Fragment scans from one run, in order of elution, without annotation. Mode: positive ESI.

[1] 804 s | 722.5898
"107.083","672";"148.997","413";"187.147","443";"293.177","463";"539.525","757";"557.535","662";"595.478","398";"597.490","1000"

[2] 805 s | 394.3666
"134.095","1000";"196.102","236";"251.173","259";"322.204","308";"322.258","773"

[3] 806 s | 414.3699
"107.048","39";"123.076","39";"137.061","42";"150.069","219";"151.076","1000";"152.081","131";"163.115","47";"165.088","41";"175.076","54";"177.088","70";"190.078","47";"191.109","196";"205.123","90";"219.216","40"

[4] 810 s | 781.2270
"184.073","1000";"301.063","31";"355.066","44";"356.067","56";"357.070","59"

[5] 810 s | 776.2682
"149.047","76";"167.058","126";"223.064","309";"224.065","105";"225.046","176";"226.042","106";"239.094","128";"281.051","103";"285.011","251";"286.008","64";"297.082","119";"299.064","620";"300.063","206";"341.013","97";"355.070","1000";"356.072","323";"357.069","167";"359.031","471";"360.029","220";"361.027","165";"371.101","285";"372.103","143";"373.075","70";"415.039","66";"429.090","245";"430.097","110";"445.121","125";"446.125","55"

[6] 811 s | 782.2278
"184.073","1000";"185.080","64";"223.066","43";"225.053","60";"226.048","43";"227.043","30";"285.011","62";"286.011","48";"299.063","79";"300.064","53";"301.060","129";"355.070","110";"356.072","97";"357.068","173";"358.068","115";"359.030","43";"359.060","45";"360.032","59";"361.026","96";"372.102","31";"373.079","31";"373.101","40";"374.101","41";"430.089","31";"431.087","46"

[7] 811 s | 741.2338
"147.067","52";"149.046","113";"167.056","459";"168.058","57";"221.088","59";"225.044","249";"226.044","48";"239.097","389";"240.093","76";"281.052","143";"283.033","30";"285.010","116";"287.006","36";"299.062","1000";"300.064","257";"301.060","102";"341.018","78";"342.999","39";"344.977","168";"345.981","42";"355.072","160";"356.070","33";"359.030","514";"360.030","151";"361.026","104";"415.040","189";"416.039","106";"429.084","59"

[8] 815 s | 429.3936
"95.084","55";"109.100","53";"121.101","51";"135.082","82";"137.062","41";"137.094","47";"149.096","109";"151.079","53";"161.095","40";"163.112","193";"165.092","1000";"166.093","103";"174.102","66";"175.110","109";"177.092","287";"177.126","73";"178.098","59";"187.109","56";"189.126","71";"191.106","277";"201.125","51";"203.144","40";"205.120","234";"215.144","76";"219.137","60";"233.157","54";"247.176","64";"275.199","46"

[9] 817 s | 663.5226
"121.097","171";"128.034","284";"159.116","136";"191.165","136";"334.237","153";"403.257","141";"405.357","129";"421.265","750";"422.271","195";"435.278","210";"439.191","154";"484.380","131";"494.490","258";"495.242","136";"530.456","139";"551.333","166";"558.436","175";"576.459","1000";"577.469","433";"578.478","163";"645.463","149"

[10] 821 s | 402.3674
"108.058","32";"109.063","35";"121.065","53";"135.077","31";"136.052","353";"137.059","1000";"138.066","499";"149.059","103";"149.097","32";"150.068","162";"151.074","31";"159.078","67";"163.074","86";"177.092","949";"178.095","107";"191.107","62";"192.110","36"

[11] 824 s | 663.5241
"128.031","357";"185.052","35";"334.204","50";"334.233","203";"335.236","77";"403.254","114";"421.188","36";"421.266","1000";"422.273","256";"423.270","49";"435.281","74";"439.223","37";"439.283","36";"495.253","45";"514.456","36";"530.460","65";"551.314","42";"558.424","70";"558.457","76";"576.459","831";"577.458","391";"578.454","35";"601.500","96";"629.478","37";"645.426","37";"645.479","258";"646.482","150";"647.486","56"

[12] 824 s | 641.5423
"106.048","137";"116.036","32";"135.116","36";"145.061","611";"163.072","97";"219.212","70";"237.221","1000";"238.224","237";"254.244","30";"266.248","565";"267.252","120";"284.256","38";"294.242","481";"295.247","96";"308.261","30";"312.255","194";"313.257","46";"330.260","40";"381.273","254";"382.280","59";"399.282","153";"400.288","53";"623.496","36"

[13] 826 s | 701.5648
"323.264","39";"401.201","39";"401.267","1000";"402.271","178";"522.521","49"

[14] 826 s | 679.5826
"95.049","59";"95.086","65";"109.099","116";"113.058","419";"114.062","89";"121.103","81";"123.116","60";"131.086","147";"135.116","152";"139.079","75";"145.100","148";"147.119","116";"149.132","81";"161.132","66";"165.133","61";"165.165","61";"171.116","82";"177.160","69";"185.131","98";"189.163","74";"219.212","160";"223.169","80";"283.240","104";"301.252","1000";"302.256","261";"319.263","339";"320.269","163";"321.270","69"

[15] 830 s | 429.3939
"135.081","66";"137.059","82";"137.097","76";"149.096","167";"151.076","107";"161.097","56";"163.110","144";"165.091","1000";"166.095","135";"167.071","233";"175.075","45";"175.112","116";"177.091","262";"177.130","74";"179.106","113";"189.092","51";"189.125","69";"191.108","223";"192.110","68";"193.085","58";"203.104","50";"205.124","231";"206.126","40";"207.103","60";"219.138","105";"220.141","47";"221.119","45";"233.155","64"

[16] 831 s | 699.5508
"125.022","39";"321.239","603";"322.247","48";"401.267","1000";"402.268","130";"403.281","34";"597.474","65";"697.492","66"

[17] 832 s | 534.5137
"81.069","56";"106.064","96";"108.079","65";"109.102","71";"121.103","79";"145.103","98";"156.987","58";"159.117","133";"165.168","81";"193.081","52";"243.213","81";"248.239","88";"256.262","214";"260.238","1000";"261.242","194";"264.272","98";"265.108","60";"265.256","61";"266.248","62";"278.243","132";"279.247","78";"282.279","250";"337.184","56";"352.312","53";"365.169","53";"379.796","52";"518.471","60";"532.386","55"

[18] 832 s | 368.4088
"88.076","179";"97.090","160";"107.087","188";"130.159","1000";"215.195","146";"256.267","208";"312.325","731";"366.364","151"

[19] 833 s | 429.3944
"131.083","37";"137.097","115";"149.096","187";"151.074","62";"163.078","32";"163.112","125";"164.082","41";"165.091","1000";"166.096","100";"167.069","31";"175.110","40";"177.090","193";"177.124","64";"178.090","42";"187.109","59";"187.145","38";"191.107","222";"201.125","110";"203.106","47";"205.124","172";"215.146","31";"219.139","115"

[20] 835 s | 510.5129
"135.118","72";"149.132","33";"191.099","33";"224.239","77";"236.240","134";"237.241","105";"250.251","129";"251.253","78";"252.269","97";"256.253","48";"264.270","1000";"265.272","303";"282.280","134";"283.263","90";"283.293","35";"284.271","33";"423.229","32"

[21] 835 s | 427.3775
"109.104","40";"135.082","31";"137.098","82";"149.102","40";"159.117","45";"163.114","54";"164.083","37";"165.068","52";"165.091","1000";"166.097","104";"173.091","41";"173.131","39";"175.111","69";"176.085","31";"177.090","182";"179.105","33";"189.128","41";"191.106","216";"203.106","68";"203.146","30";"204.114","52";"205.124","102";"219.119","39";"219.138","54";"233.156","33"

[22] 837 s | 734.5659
"109.031","830";"567.315","1000"

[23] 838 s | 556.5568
"95.085","63";"97.102","38";"109.101","72";"111.113","39";"121.101","31";"123.115","37";"177.164","36";"198.132","31";"233.226","52";"240.270","132";"252.269","685";"253.270","181";"266.280","48";"268.266","179";"270.279","1000";"271.283","181";"284.293","33";"288.287","80";"294.283","51";"296.260","42";"312.292","193";"502.500","102";"520.506","290";"521.515","133";"538.471","59";"538.520","638";"539.523","243";"540.518","55"

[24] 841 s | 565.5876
"143.001","52";"281.298","224";"282.281","760";"283.284","166";"284.256","79";"299.304","165";"309.324","79";"310.238","52";"310.311","1000";"311.286","64";"311.316","251";"312.304","49";"327.343","153"

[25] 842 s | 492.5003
"109.101","84";"195.100","50";"208.204","262";"224.231","70";"225.113","70";"236.239","1000";"237.243","208";"252.255","60";"253.270","61";"254.251","149";"264.270","487";"265.275","58";"282.279","130";"283.286","55";"387.206","52"

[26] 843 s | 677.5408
"91.052","173";"330.235","244";"401.268","250";"417.277","179";"435.279","899";"590.476","1000";"592.495","236";"659.496","250"

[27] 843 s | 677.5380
"110.020","84";"123.119","55";"128.031","185";"133.102","79";"157.126","59";"219.209","64";"348.252","153";"349.254","65";"374.250","66";"401.272","105";"417.272","176";"418.292","58";"435.285","1000";"436.288","315";"453.286","57";"544.471","56";"572.417","52";"572.471","90";"590.368","74";"590.471","714";"591.481","232";"592.505","59";"659.500","197";"660.515","116"

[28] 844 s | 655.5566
"95.084","51";"106.048","140";"111.117","57";"123.120","81";"135.116","68";"137.134","78";"145.061","1000";"149.128","65";"151.148","62";"163.072","157";"163.146","116";"210.186","55";"233.226","343";"234.232","120";"251.236","510";"252.245","124";"280.263","674";"281.269","223";"298.278","199";"308.261","977";"309.264","280";"326.270","311";"327.272","76";"377.276","62";"395.290","398";"396.295","98";"413.302","222";"414.310","112"

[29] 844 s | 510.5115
"196.204","138";"208.206","1000";"209.209","191";"210.211","36";"224.239","134";"226.216","219";"236.238","654";"237.240","157";"242.248","51";"252.268","45";"254.254","69";"256.263","87";"264.269","297";"265.271","93";"270.270","39";"282.281","48";"283.267","49";"492.481","32"

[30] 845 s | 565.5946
"281.294","132";"282.279","1000";"283.281","211";"299.306","184";"300.308","31";"309.324","139";"310.309","846";"311.312","237";"312.320","38";"327.337","116";"328.340","56"

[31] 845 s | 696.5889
"133.098","82";"158.080","123";"161.132","65";"171.123","69";"191.139","65";"202.164","113";"211.147","119";"212.132","127";"215.178","285";"225.163","63";"229.159","77";"229.201","89";"231.178","65";"243.172","70";"243.216","100";"287.202","66";"308.256","63";"318.201","86";"320.234","76";"321.259","217";"339.272","309";"340.270","162";"414.299","1000";"415.303","309";"416.310","68";"427.256","84";"669.477","267";"670.471","63"

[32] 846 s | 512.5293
"95.083","43";"123.116","97";"208.196","31";"209.211","30";"240.269","36";"242.248","621";"243.252","68";"252.269","642";"253.275","79";"270.280","1000";"271.286","117";"274.275","35";"283.262","68";"284.265","39";"288.287","106";"476.487","69";"494.492","547";"495.496","253";"496.518","33"

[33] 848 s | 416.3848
"119.086","33";"122.076","37";"150.066","256";"151.074","1000";"152.079","182";"164.083","61";"177.089","71";"191.107","253";"192.107","46";"373.315","31"

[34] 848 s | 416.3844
"122.072","39";"123.080","45";"150.068","199";"151.075","1000";"152.080","153";"164.082","32";"177.091","73";"191.107","255";"192.110","45"

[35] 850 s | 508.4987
"121.101","31";"224.238","353";"225.238","60";"236.237","1000";"237.206","33";"237.239","194";"242.245","36";"254.245","86";"255.250","56";"270.278","36"

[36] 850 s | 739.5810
"215.127","115";"322.289","96";"359.054","91";"401.261","116";"461.285","1000";"462.294","263";"637.514","213";"647.419","95";"648.458","113";"736.577","115";"737.522","97"

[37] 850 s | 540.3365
"109.101","130";"137.131","75";"219.211","97";"234.970","70";"235.003","75";"236.994","74";"240.267","157";"248.981","98";"251.000","220";"252.267","645";"254.985","84";"256.268","192";"257.271","109";"263.255","74";"264.263","75";"264.986","134";"270.279","1000";"271.279","134";"272.253","175";"282.285","160";"283.266","189";"290.998","84";"311.296","192";"495.247","91";"506.491","249";"513.271","77";"524.501","572";"525.512","139"

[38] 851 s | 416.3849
"123.079","36";"150.067","201";"151.075","1000";"152.081","157";"177.091","57";"191.107","237"

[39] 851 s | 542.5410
"81.068","39";"95.085","58";"97.101","31";"109.102","66";"123.115","39";"219.208","52";"240.270","145";"241.275","37";"250.996","42";"252.269","831";"253.274","114";"254.248","48";"256.265","92";"270.280","1000";"271.284","165";"272.261","187";"273.263","35";"283.259","46";"284.294","47";"311.291","35";"476.491","31";"506.490","95";"507.499","79";"524.502","838";"525.508","296";"526.511","76";"540.547","39"

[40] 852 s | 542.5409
"95.086","68";"97.100","55";"109.100","54";"111.117","35";"240.267","188";"252.268","953";"253.270","177";"254.250","60";"270.279","1000";"271.281","234";"272.259","218";"273.263","63";"288.287","37";"476.484","30";"506.491","136";"507.495","58";"524.505","999";"525.508","330";"526.511","43";"540.536","39"

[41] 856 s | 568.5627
"97.103","48";"135.113","66";"175.149","32";"211.209","33";"252.271","192";"253.273","70";"264.268","1000";"265.242","35";"265.273","238";"266.285","35";"281.296","81";"282.235","57";"282.280","833";"283.284","314";"284.291","61";"299.304","52";"300.311","35";"309.325","78";"310.313","606";"311.314","299";"312.317","38";"327.347","61";"328.344","75";"520.492","32"

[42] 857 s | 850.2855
"167.057","71";"223.063","353";"224.066","68";"225.043","154";"239.088","85";"281.051","139";"285.011","171";"297.082","140";"298.087","79";"299.063","658";"300.060","177";"303.018","148";"341.022","103";"355.067","1000";"356.068","480";"357.061","294";"359.031","368";"360.033","151";"361.028","157";"371.102","470";"372.106","79";"373.091","175";"374.097","81";"429.085","313";"430.096","78";"431.080","82";"445.120","95";"446.122","65"

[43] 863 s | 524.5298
"252.266","104";"264.269","1000";"265.273","177";"282.279","173"

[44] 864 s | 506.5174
"86.059","34";"122.070","34";"242.249","44";"252.269","119";"264.269","1000";"265.275","174";"282.279","146";"283.284","42"

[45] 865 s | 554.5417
"252.268","252";"253.273","40";"264.270","1000";"265.273","242";"266.275","41";"282.277","142";"283.269","39"

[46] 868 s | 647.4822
"147.120","336";"151.144","274";"189.167","312";"291.117","440";"347.174","948";"403.240","589";"441.291","1000";"442.297","229";"479.235","279";"583.542","225";"644.530","199";"645.494","364"

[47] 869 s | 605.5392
"175.151","110";"277.225","93";"323.256","1000";"324.254","277";"602.485","86";"603.411","125"

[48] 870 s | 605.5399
"191.151","40";"195.068","38";"214.989","40";"268.883","37";"305.241","49";"323.254","1000";"324.259","204";"603.412","38";"603.487","64"

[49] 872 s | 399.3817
"79.053","71";"91.056","63";"95.086","76";"97.063","690";"97.102","97";"105.068","99";"109.064","1000";"111.116","59";"119.082","98";"121.097","89";"123.079","306";"123.118","57";"133.100","110";"135.118","141";"137.093","87";"137.132","77";"147.117","98";"149.131","59";"159.119","101";"161.130","85";"173.131","94";"177.127","112";"185.137","102";"187.148","66";"199.144","85";"213.162","153";"255.208","65";"381.358","125"

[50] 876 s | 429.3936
"109.105","39";"136.089","37";"137.096","82";"149.095","116";"159.115","47";"163.113","108";"164.084","134";"165.091","1000";"166.095","115";"173.135","35";"175.114","49";"177.091","179";"177.124","46";"178.094","36";"179.104","33";"190.097","35";"191.108","212";"201.127","44";"205.123","170";"206.122","30";"219.142","54";"233.152","31"

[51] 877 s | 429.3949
"136.088","38";"137.095","57";"149.095","73";"163.111","101";"164.083","164";"165.091","1000";"166.094","88";"175.112","41";"177.091","127";"191.107","124";"205.122","156";"219.138","68"

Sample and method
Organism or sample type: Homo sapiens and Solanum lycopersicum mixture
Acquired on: maXis
Run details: serum percent: 0; extract: 70/30 methanol/water, SPE Oasis HLB; material: mixture of human serum (NIST SRM 1950), human fecal extracts and tomato seedling extract
Dataset: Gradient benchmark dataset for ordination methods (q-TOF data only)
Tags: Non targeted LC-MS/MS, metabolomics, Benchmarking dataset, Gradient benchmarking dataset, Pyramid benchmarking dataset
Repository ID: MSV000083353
